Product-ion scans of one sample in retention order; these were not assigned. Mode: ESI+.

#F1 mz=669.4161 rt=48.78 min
(651.689,999)|(611.517,864)|(652.590,436)|(545.525,403)|(623.857,235)|(613.461,211)
(650.818,206)|(483.307,163)|(565.419,155)|(609.600,154)|(340.018,142)|(253.216,135)
(633.559,127)|(569.546,121)|(308.362,115)|(619.658,112)|(402.246,111)|(610.368,110)

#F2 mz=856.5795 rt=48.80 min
(184.053,999)|(671.632,244)|(838.649,234)|(769.553,179)|(797.749,134)|(796.623,121)
(770.676,110)|(339.228,89)|(631.567,80)|(756.714,78)|(638.621,69)|(578.610,66)
(548.443,60)|(643.615,59)|(633.484,54)|(799.526,48)|(699.561,47)|(552.893,47)

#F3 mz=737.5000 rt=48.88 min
(596.640,999)|(183.975,801)|(625.700,778)|(719.649,487)|(679.643,394)|(677.564,385)
(639.566,365)|(720.701,346)|(186.104,308)|(345.393,182)|(449.412,158)|(692.713,140)
(707.460,129)|(643.789,128)|(678.736,126)|(661.632,123)|(708.472,119)|(635.294,118)

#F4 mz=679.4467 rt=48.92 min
(511.260,999)|(567.323,725)|(184.073,707)|(495.265,303)|(439.203,199)|(623.385,173)
(185.077,110)|(551.328,95)|(455.198,92)|(493.250,84)|(549.312,64)|(605.376,60)
(661.437,36)

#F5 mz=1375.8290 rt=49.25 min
(1242.072,999)|(1010.987,936)|(1024.559,788)|(1229.783,715)|(1099.677,635)|(802.599,508)
(1316.221,488)|(1297.762,476)|(1113.980,352)|(749.881,277)|(694.409,223)|(901.596,217)
(939.536,208)|(513.544,173)|(957.898,147)|(1217.146,121)

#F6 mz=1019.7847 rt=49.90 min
(1019.793,999)|(1001.701,484)|(834.608,249)|(407.252,210)|(983.835,208)|(525.457,200)
(611.393,194)|(499.450,190)|(759.569,186)|(693.608,180)|(961.009,171)|(436.337,160)
(417.274,159)|(613.668,158)|(973.167,154)|(422.367,151)|(887.568,151)|(789.575,132)

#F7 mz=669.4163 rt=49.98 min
(611.472,999)|(651.639,636)|(488.465,164)|(250.299,124)|(507.761,109)|(197.095,105)
(489.548,99)|(442.072,75)|(652.699,73)|(593.784,66)|(591.660,65)|(155.073,58)
(506.825,55)|(575.458,53)|(633.633,51)|(613.656,50)|(311.352,47)|(533.916,47)

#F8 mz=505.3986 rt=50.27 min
(487.415,999)|(488.465,175)|(469.540,122)|(497.217,96)|(447.393,82)|(431.463,66)
(294.272,53)|(299.173,48)|(489.394,48)|(463.472,41)|(273.310,39)|(281.214,39)
(193.193,38)|(137.074,36)|(451.267,33)|(235.138,31)|(405.707,30)

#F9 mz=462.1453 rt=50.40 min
(342.017,999)|(360.028,750)|(341.017,328)|(149.045,266)|(359.029,229)|(430.088,142)
(325.986,66)|(147.065,60)|(225.043,48)|(150.045,46)|(226.044,45)|(207.201,37)

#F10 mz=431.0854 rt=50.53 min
(343.040,999)|(341.034,167)|(342.038,134)|(361.038,134)|(344.005,53)|(321.001,32)

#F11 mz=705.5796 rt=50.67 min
(183.990,999)|(185.002,272)|(687.676,109)|(185.989,86)|(686.594,51)

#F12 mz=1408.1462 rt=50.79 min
(704.673,999)|(703.732,954)|(887.699,823)|(886.695,578)|(705.645,195)|(888.676,191)
(718.686,45)|(717.674,38)|(686.691,31)

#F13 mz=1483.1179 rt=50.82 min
(963.703,999)|(780.613,863)|(703.648,569)|(794.668,89)|(963.072,60)|(717.696,32)

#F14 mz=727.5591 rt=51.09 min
(544.497,999)|(543.494,343)|(668.489,280)|(146.982,212)|(542.490,148)|(667.486,51)
(504.505,37)

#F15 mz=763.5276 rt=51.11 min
(578.522,999)|(665.456,610)|(184.073,558)|(185.077,136)|(577.517,97)|(186.077,49)
(501.203,32)

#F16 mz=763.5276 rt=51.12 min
(578.564,999)|(665.532,166)|(577.593,116)

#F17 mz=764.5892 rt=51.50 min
(184.073,999)|(667.455,172)|(624.504,158)|(185.076,140)|(337.273,65)|(338.274,48)

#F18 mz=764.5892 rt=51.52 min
(707.614,999)|(624.599,925)|(667.557,177)|(184.012,116)|(706.667,100)|(623.618,70)
(580.620,50)|(583.650,32)

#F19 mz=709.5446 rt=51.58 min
(184.073,999)|(185.077,357)|(186.077,271)|(187.081,40)

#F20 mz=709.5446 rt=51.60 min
(183.995,999)|(184.995,361)|(185.968,232)|(186.955,35)

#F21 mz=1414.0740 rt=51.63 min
(707.604,999)|(706.689,970)|(708.567,179)|(721.656,163)|(720.658,145)|(890.679,70)
(889.718,50)|(1354.133,44)

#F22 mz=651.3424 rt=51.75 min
(634.258,999)|(295.280,763)|(322.036,333)|(277.249,69)|(632.542,61)|(341.401,53)

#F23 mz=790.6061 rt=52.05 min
(732.649,999)|(605.648,643)|(184.004,207)|(649.584,156)|(604.659,81)|(692.549,81)
(731.826,76)|(603.644,49)|(730.599,42)|(772.690,34)

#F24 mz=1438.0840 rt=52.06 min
(732.644,999)|(706.632,912)|(746.635,142)|(720.692,127)|(915.715,64)|(889.687,59)
(1379.086,48)

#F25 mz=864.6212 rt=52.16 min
(540.556,999)|(806.718,129)|(702.498,122)|(679.622,63)|(522.530,57)|(653.601,32)

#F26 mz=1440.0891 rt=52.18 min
(733.606,999)|(707.595,847)|(732.633,832)|(706.619,794)|(734.606,163)|(708.586,150)
(747.618,149)|(721.649,140)|(746.639,118)|(720.622,115)|(1380.011,85)|(916.674,69)
(890.664,65)|(915.676,48)|(889.626,40)|(1381.051,36)

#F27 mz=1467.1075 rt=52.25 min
(733.598,999)|(734.584,826)|(732.595,457)|(735.582,320)|(747.597,165)|(748.626,134)
(917.744,69)|(746.650,59)|(916.698,56)|(1408.093,53)|(749.621,36)

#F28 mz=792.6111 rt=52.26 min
(184.073,999)|(146.982,189)|(609.483,129)|(587.504,63)|(185.077,54)|(694.474,40)

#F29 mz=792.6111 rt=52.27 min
(734.652,999)|(733.584,459)|(607.699,114)|(184.007,108)|(694.582,71)|(651.544,60)
(609.591,52)|(754.606,49)|(606.706,35)

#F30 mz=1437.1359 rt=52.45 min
(732.618,999)|(915.646,986)|(705.669,624)|(746.658,94)|(719.628,39)|(916.741,39)
(704.820,37)|(733.647,35)

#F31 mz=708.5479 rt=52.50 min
(184.073,999)|(185.077,318)|(186.077,224)

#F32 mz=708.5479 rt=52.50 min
(184.028,999)|(185.040,405)|(186.036,274)|(690.734,65)

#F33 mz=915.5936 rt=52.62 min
(184.073,999)|(371.294,474)|(341.305,423)|(655.566,369)|(315.267,297)|(297.258,168)
(732.550,56)|(217.195,55)|(131.086,44)|(331.262,44)|(104.107,41)|(95.085,39)
(389.303,36)|(203.180,36)|(333.281,35)|(317.059,34)|(133.102,32)|(387.290,31)

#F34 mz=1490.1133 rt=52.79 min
(758.613,999)|(732.607,904)|(759.611,646)|(733.609,577)|(772.636,154)|(746.613,131)
(773.624,100)|(747.604,83)|(1432.024,74)|(915.716,55)|(941.704,52)|(942.739,45)
(916.702,37)

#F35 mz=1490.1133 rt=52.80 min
(758.581,999)|(732.577,888)|(772.611,146)|(746.601,130)|(1431.015,54)|(941.582,53)
(915.615,51)

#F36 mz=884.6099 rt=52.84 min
(184.029,999)|(824.659,969)|(826.544,874)|(605.790,721)|(504.500,591)|(867.971,479)
(797.762,475)|(743.857,392)|(630.387,386)|(283.089,378)|(699.627,363)|(832.785,355)
(526.266,345)|(665.885,320)|(606.853,290)|(677.685,273)|(690.897,259)|(476.563,257)

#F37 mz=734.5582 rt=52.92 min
(184.033,999)|(185.005,303)|(186.038,114)

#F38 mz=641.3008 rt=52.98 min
(624.192,999)|(267.203,617)|(339.977,267)|(622.744,44)

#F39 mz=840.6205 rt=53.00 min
(655.617,999)|(782.653,610)|(654.746,135)|(699.645,99)|(653.578,99)|(641.695,50)
(781.571,37)|(629.719,31)

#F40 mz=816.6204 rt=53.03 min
(631.610,999)|(605.565,303)|(758.575,297)|(183.926,254)|(630.690,249)|(603.652,188)
(757.615,135)|(629.631,99)|(718.622,90)|(675.598,82)|(798.598,71)|(617.598,71)
(799.630,55)

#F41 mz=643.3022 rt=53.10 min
(626.239,999)|(268.325,98)|(342.152,87)|(341.171,66)|(623.929,40)|(340.162,39)

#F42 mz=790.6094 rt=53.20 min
(649.630,999)|(605.659,681)|(732.673,361)|(184.009,336)|(730.603,178)|(591.619,147)
(731.594,118)|(692.577,82)|(604.673,35)|(524.439,33)

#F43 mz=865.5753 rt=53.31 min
(680.763,999)|(783.714,952)|(806.527,413)|(780.664,350)|(807.509,350)|(682.516,349)
(681.646,269)|(683.545,234)|(666.794,228)|(847.825,227)|(848.609,220)|(805.803,218)
(605.744,216)|(679.739,187)|(654.704,171)|(802.887,134)|(830.706,131)|(655.582,98)

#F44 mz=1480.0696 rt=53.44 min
(760.712,999)|(759.719,842)|(721.765,828)|(722.706,713)|(761.764,460)|(720.674,412)
(758.532,365)|(723.722,358)|(1422.246,232)|(905.871,153)|(735.552,126)|(942.688,98)
(736.753,95)|(734.064,77)|(716.669,74)|(906.554,70)|(749.746,65)|(943.590,65)

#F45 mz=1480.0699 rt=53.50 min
(759.644,999)|(721.646,904)|(760.650,743)|(720.650,704)|(758.646,633)|(722.775,377)
(1421.213,141)|(735.612,131)|(772.821,124)|(773.758,105)|(734.740,89)|(904.760,81)
(905.749,53)|(774.810,49)|(844.659,49)|(942.711,47)|(943.711,47)|(736.619,37)

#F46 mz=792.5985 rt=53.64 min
(651.634,999)|(607.675,695)|(184.013,550)|(650.686,416)|(606.717,174)|(605.655,102)
(649.678,95)

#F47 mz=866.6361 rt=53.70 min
(809.755,999)|(656.609,206)|(682.701,189)|(808.751,176)|(654.687,119)|(807.896,107)
(849.586,81)|(684.652,61)|(832.542,54)|(184.009,50)|(668.719,45)|(771.106,45)
(655.762,36)|(798.819,33)|(563.924,31)|(507.608,30)

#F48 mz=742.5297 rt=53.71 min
(184.073,999)|(601.510,609)|(559.469,174)|(146.982,171)|(683.462,143)|(314.277,142)
(313.274,110)|(742.533,90)|(537.488,89)|(600.506,77)|(315.280,76)|(599.503,51)

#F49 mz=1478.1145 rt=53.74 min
(758.626,999)|(720.647,898)|(772.690,174)|(734.651,131)|(903.676,64)|(941.753,54)
(1419.162,51)|(746.760,33)

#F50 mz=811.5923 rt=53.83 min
(184.073,999)|(207.998,530)|(185.077,306)|(186.078,223)|(120.966,208)|(605.550,83)
(125.000,82)|(110.021,42)|(95.085,31)|(187.081,30)

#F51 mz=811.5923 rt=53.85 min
(627.557,999)|(207.880,124)|(725.545,105)|(605.582,98)|(183.984,92)|(714.545,68)
(769.488,52)|(671.525,45)|(184.955,39)

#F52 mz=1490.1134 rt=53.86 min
(758.596,999)|(732.581,917)|(772.599,124)|(746.669,121)|(941.672,63)|(1431.081,61)
(784.656,47)|(706.594,46)|(915.762,43)

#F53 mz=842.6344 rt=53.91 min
(657.709,999)|(184.012,380)|(784.708,224)|(656.749,178)|(655.694,116)|(783.677,79)
(782.682,50)|(824.780,39)

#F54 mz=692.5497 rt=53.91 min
(184.073,999)|(692.554,245)|(185.077,217)|(186.078,82)|(252.268,44)

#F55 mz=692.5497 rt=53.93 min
(183.997,999)|(184.984,268)|(185.959,99)|(451.292,32)

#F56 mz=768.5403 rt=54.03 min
(184.073,999)|(627.525,270)|(146.982,154)|(585.484,98)|(340.292,88)|(670.474,86)
(563.502,79)|(185.077,64)|(339.289,56)|(341.295,51)|(95.085,49)|(125.000,33)
(626.520,32)|(109.101,32)|(119.085,30)

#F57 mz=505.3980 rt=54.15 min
(487.493,999)|(496.938,370)|(488.552,267)|(439.533,124)|(447.483,92)|(446.309,78)
(469.423,78)|(473.371,76)|(427.816,74)|(364.664,71)|(461.526,67)|(497.548,66)
(351.313,64)|(139.043,62)|(474.796,60)|(460.537,58)|(459.536,58)|(283.156,55)

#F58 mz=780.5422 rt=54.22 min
(184.073,999)|(597.484,410)|(146.982,235)|(721.477,197)|(575.503,135)|(780.549,100)

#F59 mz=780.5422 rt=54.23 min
(721.547,999)|(597.581,154)|(184.005,136)

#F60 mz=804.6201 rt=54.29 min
(605.630,999)|(746.661,157)|(745.565,126)|(649.609,116)

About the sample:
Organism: Homo sapiens
Instrument: LTQ Orbitrap Velos
Preparation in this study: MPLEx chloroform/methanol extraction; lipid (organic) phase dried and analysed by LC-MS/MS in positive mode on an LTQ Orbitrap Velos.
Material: Calu-3 2B4 cells
Method: lipidomics, positive mode
Time: 7 hours
Treatment: MERS-CoV delta4b mutant infection
Title: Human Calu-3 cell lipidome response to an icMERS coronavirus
